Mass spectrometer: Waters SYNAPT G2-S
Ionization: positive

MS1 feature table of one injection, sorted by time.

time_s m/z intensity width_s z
190 203.069 5.3e2 11 -
190 199.021 5.3e2 5 -
190 379.224 4.9e2 4 -
190 1132.116 4.9e2 5 3
190 180.139 4.8e2 5 -
190 194.118 4.7e2 7 -
190 145.065 4.7e2 12 -
190 115.055 3.6e2 7 -
191 147.044 7.5e3 5 -
191 339.123 7.2e3 4 1
191 255.101 6.4e3 5 1
191 285.112 4.4e3 5 1
191 347.091 3.7e3 5 1
191 263.055 3.4e3 5 -
191 165.055 3.2e3 7 -
191 219.065 3.0e3 4 1
191 189.055 2.9e3 4 -
191 149.060 2.6e3 11 -
191 337.108 2.1e3 5 -
191 269.136 1.5e3 6 -
191 137.060 1.4e3 5 -
191 173.060 1.1e3 4 -
191 161.060 1.0e3 8 -
191 188.047 1.0e3 4 -
191 135.044 9.4e2 5 -
191 159.029 8.1e2 4 -
191 211.133 7.7e2 5 -
191 190.123 4.3e2 7 -
191 297.169 3.7e2 6 -
192 259.097 2.8e3 4 -
192 452.155 7.6e2 4 -
192 345.151 6.9e2 8 -
192 165.128 6.9e2 9 -
192 225.148 6.1e2 9 -
192 332.152 4.3e2 7 -
192 172.097 4.0e2 7 -
193 278.137 7.7e3 5 -
193 156.066 7.5e3 4 -
193 163.112 4.9e3 6 1
193 121.102 2.8e3 5 -
193 240.159 2.7e3 5 1
193 191.143 2.1e3 6 -
193 135.117 1.6e3 5 -
193 192.139 1.4e3 4 -
193 260.125 1.3e3 6 1
193 145.102 1.1e3 8 -
193 119.086 9.6e2 6 -
193 280.152 9.2e2 10 -
193 294.109 8.2e2 5 -
193 173.133 8.0e2 7 -
193 209.154 7.3e2 6 -
193 107.086 6.8e2 7 -
193 177.164 6.6e2 6 -
193 220.134 6.0e2 5 -
193 350.163 3.8e2 7 -
194 425.177 7.0e2 5 -
194 357.188 3.8e2 6 -
196 235.133 3.1e3 7 -
196 217.123 2.8e3 4 -
196 189.127 1.7e3 5 -
196 275.126 1.3e3 5 -
196 106.065 1.1e3 4 -
196 207.138 1.1e3 7 -
196 171.117 6.7e2 5 -
196 136.922 4.8e2 8 -
196 199.112 3.9e2 13 -
197 266.139 2.4e3 5 -
197 149.097 1.3e3 9 -
197 191.107 6.0e2 7 -
197 267.136 5.8e2 10 -
197 233.117 5.4e2 8 -
198 256.155 5.2e3 4 1
198 412.142 4.5e3 4 1
198 396.111 3.4e3 4 -
198 459.128 3.4e3 3 -
198 507.114 3.1e3 4 -
198 181.123 2.3e3 4 1
198 325.085 1.4e3 3 -
198 220.079 8.8e2 4 -
198 331.081 5.9e2 3 -
198 395.203 5.7e2 6 -
198 175.148 5.7e2 4 -
198 235.096 4.5e2 6 -
198 249.147 3.6e2 7 -
199 415.164 3.5e3 4 1
199 227.059 2.9e3 5 1
199 219.138 1.1e3 5 -
199 477.102 9.6e2 5 -
199 376.222 8.7e2 26 1
199 430.129 7.8e2 3 -
199 233.077 6.6e2 6 -
199 253.143 6.1e2 7 -
199 325.028 5.7e2 4 -
200 161.060 2.0e3 4 -
200 227.176 1.6e3 4 -
200 211.095 1.5e3 5 -
200 379.167 1.5e3 4 -
200 242.082 1.3e3 4 -
200 199.181 8.5e2 5 -
200 133.065 7.8e2 5 -
200 378.161 7.2e2 4 -
200 103.057 7.0e2 4 -
200 145.068 5.7e2 3 -
200 257.131 5.6e2 6 -
200 385.183 4.6e2 11 -
201 197.129 9.0e3 4 1
201 261.121 6.7e3 4 -
201 271.060 2.7e3 5 1
201 365.120 1.6e3 4 -
201 221.129 1.5e3 4 -
201 273.112 1.2e3 4 -
201 307.119 9.3e2 4 -
201 251.127 9.2e2 8 -
201 176.107 4.5e2 6 -
202 226.144 1.1e3 6 -
202 287.091 9.3e2 8 1
202 466.170 9.3e2 5 -
202 471.128 8.0e2 4 -
202 153.055 8.0e2 5 -
202 426.224 7.8e2 4 -
202 295.152 7.5e2 14 -
202 374.254 5.2e2 6 -
203 460.211 1.7e3 4 -
203 202.050 8.4e2 4 -
203 189.092 3.8e2 9 -
204 197.081 2.2e3 4 -
204 293.137 1.7e3 4 -
204 358.222 1.1e3 5 1
204 282.180 9.4e2 5 -
204 158.064 6.9e2 4 -
204 311.150 6.0e2 8 -
204 230.139 5.6e2 7 -
204 303.086 5.0e2 6 -
204 252.122 4.8e2 6 -
205 130.066 4.3e3 4 -
205 176.071 1.6e3 6 -
205 197.118 1.0e3 5 -
205 259.108 5.9e2 6 -
205 196.955 5.3e2 7 -
206 193.086 2.7e3 4 -
206 165.092 1.3e3 5 -
206 198.113 9.7e2 5 -
206 170.118 9.4e2 4 -
206 151.076 7.3e2 6 -
206 254.070 6.8e2 3 -
206 376.219 6.4e2 7 -
206 268.119 5.5e2 3 -
206 290.100 4.8e2 4 -
207 238.105 2.9e3 5 -
207 141.092 2.2e3 4 -
207 247.133 1.9e3 5 -
207 508.182 1.8e3 5 -
207 229.122 1.7e3 4 -
207 216.123 1.3e3 7 -
207 315.122 8.0e2 3 -
207 201.128 5.4e2 9 -
207 297.113 5.3e2 6 -
207 248.128 5.2e2 16 -
207 217.124 4.1e2 8 -
207 383.168 3.6e2 10 -
208 356.244 9.1e2 6 -
208 145.101 5.8e2 11 -
208 369.193 3.8e2 4 -
209 234.149 7.9e3 5 1
209 233.141 6.1e3 6 -
209 209.117 4.6e3 5 1
209 235.133 4.0e3 5 -
209 173.083 2.4e3 6 -
209 172.076 2.2e3 3 -
209 218.118 2.2e3 6 -
209 218.079 1.9e3 5 -
209 186.092 1.7e3 6 -
209 106.066 1.6e3 4 -
209 204.138 1.4e3 10 -
209 275.125 1.3e3 5 -
209 188.107 1.3e3 5 -
209 411.163 1.3e3 6 -
209 234.045 1.2e3 5 -
209 145.089 1.1e3 6 -
209 144.081 1.1e3 8 -
209 207.138 1.0e3 6 -
209 181.086 9.5e2 5 -
209 233.081 9.4e2 7 -
209 144.992 4.8e2 30 -
209 180.102 3.8e2 5 -
210 342.055 2.2e3 7 1
210 385.184 1.1e3 5 -
210 132.081 7.2e2 8 -
210 178.087 4.9e2 9 -
212 162.022 3.8e3 5 -
212 354.137 2.7e3 5 -
212 247.092 2.2e3 5 -
212 195.100 1.0e3 6 -
212 374.254 9.4e2 6 -
212 142.069 8.6e2 4 1
212 252.160 8.4e2 6 -
212 116.017 7.9e2 5 -
212 344.153 6.7e2 8 -
213 271.061 3.9e3 5 -
213 256.154 3.5e3 5 1
213 278.137 1.2e3 9 1
213 344.196 9.6e2 3 -
213 158.097 4.3e2 9 -
213 210.149 4.2e2 6 -
213 351.182 4.1e2 10 -
214 133.102 6.8e3 4 1
214 211.169 4.8e3 4 -
214 193.159 4.6e3 4 -
214 119.086 3.0e3 6 -
214 425.154 2.9e3 4 -
214 369.190 2.6e3 4 -
214 387.201 1.9e3 4 1
214 404.227 1.2e3 4 -
214 523.115 1.2e3 6 -
214 238.144 1.1e3 6 -
214 233.152 9.0e2 4 -
214 135.118 8.8e2 5 -
214 181.122 8.3e2 8 -
214 105.070 8.1e2 7 -
214 147.117 7.9e2 7 -
214 441.118 7.3e2 8 -
214 471.152 6.4e2 6 -
214 759.162 6.2e2 4 -
214 259.097 3.8e2 15 -
215 341.218 1.5e3 4 -
215 153.092 1.5e3 4 -
215 369.116 1.4e3 3 -
215 125.096 6.8e2 5 -
215 364.097 3.8e2 4 -
216 372.238 3.9e3 4 1
216 254.139 2.2e3 4 -
216 179.107 2.0e3 5 -
216 294.130 1.3e3 6 1
216 272.150 1.2e3 4 -
216 268.154 9.5e2 5 -
216 208.133 5.3e2 7 -
216 337.160 3.6e2 5 -
217 277.047 3.9e3 13 -
217 294.133 8.1e2 7 -
217 196.144 7.8e2 3 -
217 345.152 7.0e2 6 -
217 461.109 5.9e2 3 -
217 225.148 5.0e2 6 -
217 257.082 4.6e2 12 -
217 390.979 4.0e2 9 -
218 335.022 4.7e3 15 1
218 207.101 5.3e2 9 -
218 293.021 4.5e2 8 -
218 413.996 4.2e2 13 -
219 163.076 5.8e2 5 -
219 328.213 4.3e2 4 -
219 330.135 3.7e2 4 -
220 214.145 7.2e2 4 -
220 339.018 6.3e2 8 -
220 416.265 5.2e2 5 -
221 221.118 8.6e2 5 -
221 278.051 7.0e2 15 -
221 221.153 5.7e2 4 -
222 303.131 7.1e3 5 -
222 239.139 4.8e3 4 1
222 134.097 4.1e3 4 -
222 176.107 2.6e3 4 1
222 221.129 1.7e3 4 -
222 263.139 1.7e3 4 -
222 148.112 1.6e3 5 -
222 211.144 8.6e2 3 -
222 193.134 6.0e2 8 -
222 319.104 5.2e2 4 -
222 173.133 4.8e2 5 -
223 267.121 1.1e3 5 -
223 249.147 9.1e2 6 -
223 197.129 8.1e2 4 -
223 297.167 7.3e2 7 -
223 406.085 6.3e2 5 -
223 193.122 5.6e2 5 -
223 383.114 4.3e2 4 -
223 145.101 4.3e2 13 -
223 211.064 3.8e2 4 -
224 135.117 9.0e3 4 1
224 153.128 8.2e3 4 1
224 206.154 7.4e3 4 1
224 195.138 6.2e3 4 1
224 577.279 4.0e3 4 -
224 118.050 3.9e3 4 -
224 308.120 3.8e3 8 1
224 133.101 3.6e3 4 -
224 159.117 2.3e3 4 -
224 224.165 2.3e3 4 -
224 235.133 2.0e3 5 -
224 182.082 1.9e3 4 -
224 151.112 1.7e3 4 -
224 195.100 1.6e3 4 -
224 675.247 1.4e3 4 -
224 273.112 1.4e3 4 -
224 107.086 1.4e3 5 -
224 100.040 1.3e3 4 -
224 293.136 1.3e3 5 -
224 466.170 1.2e3 4 -
224 368.148 1.1e3 4 1
224 181.086 9.7e2 5 -
224 189.128 8.7e2 4 -
224 290.107 8.2e2 6 -
224 131.086 7.7e2 5 -
224 217.122 7.2e2 5 -
224 471.125 6.9e2 4 -
224 118.066 6.2e2 8 -
224 323.183 6.2e2 5 -
224 117.071 5.9e2 4 -
224 107.049 5.7e2 4 -
224 210.149 5.7e2 4 -
224 247.169 4.9e2 6 -
224 233.117 4.5e2 8 -
224 314.134 4.4e2 7 -
224 123.044 4.4e2 4 -
224 137.060 4.3e2 9 -
224 262.110 3.9e2 21 -
224 184.098 3.7e2 4 -
225 299.055 8.1e3 5 1
225 495.237 2.1e3 3 -
225 210.111 1.5e3 5 -
225 226.075 1.3e3 5 -
225 147.081 7.5e2 10 -
225 238.143 4.7e2 10 -
225 253.141 4.3e2 12 -
225 291.121 4.2e2 6 -
225 287.090 3.8e2 16 -
225 205.122 3.7e2 12 -
226 209.117 1.7e3 5 -
226 374.254 6.7e2 11 -
226 191.143 6.3e2 11 -
226 251.127 5.8e2 8 -
226 411.164 5.8e2 8 -
228 203.110 3.7e3 5 -
228 507.113 3.3e3 5 1
228 125.096 2.5e3 5 -
228 220.137 1.0e3 6 -
228 216.138 8.2e2 9 -
228 143.107 7.2e2 5 -
228 337.038 7.0e2 11 -
228 192.139 6.9e2 7 -
228 209.154 6.0e2 9 -
228 396.170 5.9e2 5 -
229 285.076 2.9e3 21 1
229 238.145 9.3e2 6 -
229 156.066 9.2e2 5 -
229 163.112 8.7e2 11 -
229 121.101 5.9e2 12 -
229 136.922 5.2e2 17 -
230 233.154 1.4e3 7 -
230 291.157 1.0e3 5 -
231 247.133 2.5e3 4 1
231 251.164 2.2e3 5 -
231 167.071 2.1e3 4 -
231 121.065 2.1e3 5 -
231 249.073 1.8e3 4 -
231 376.269 1.3e3 4 -
231 343.223 1.0e3 4 -
231 229.122 8.7e2 4 -
231 215.144 6.0e2 6 -
231 307.058 5.5e2 14 -
232 265.144 2.6e3 4 -
232 266.139 1.7e3 5 1
232 219.139 1.4e3 4 1
232 416.264 1.2e3 5 -
232 398.252 8.0e2 5 -
232 293.136 7.7e2 4 -
232 370.222 7.1e2 5 -
232 201.128 6.1e2 5 -
232 407.085 5.7e2 13 -
232 417.268 5.4e2 4 -
232 191.108 4.7e2 11 -
232 226.143 4.3e2 6 -
232 197.117 3.8e2 6 -
233 344.243 1.4e3 4 -
233 477.103 1.4e3 5 -
233 263.128 1.4e3 5 -
233 582.217 9.8e2 3 -
233 217.122 9.0e2 7 -
233 245.117 7.7e2 4 -
233 538.231 3.7e2 6 -
234 516.248 1.4e3 7 1
234 253.153 7.6e2 8 -
234 357.212 3.9e2 12 -
235 395.163 1.4e3 4 -
235 264.126 4.2e2 7 -
235 171.150 3.8e2 43 -
237 284.115 1.1e3 5 -
238 371.168 9.0e2 4 -
238 137.060 7.2e2 5 -
238 249.148 6.1e2 8 -
238 461.108 4.5e2 4 -
238 277.143 3.7e2 16 -
239 288.070 9.6e2 4 -
239 328.122 6.9e2 5 -
239 258.116 4.6e2 5 -
239 233.153 3.8e2 16 -
240 164.108 1.6e3 6 -
240 407.087 9.2e2 16 -
240 272.058 9.0e2 5 -
240 512.154 7.8e2 3 -
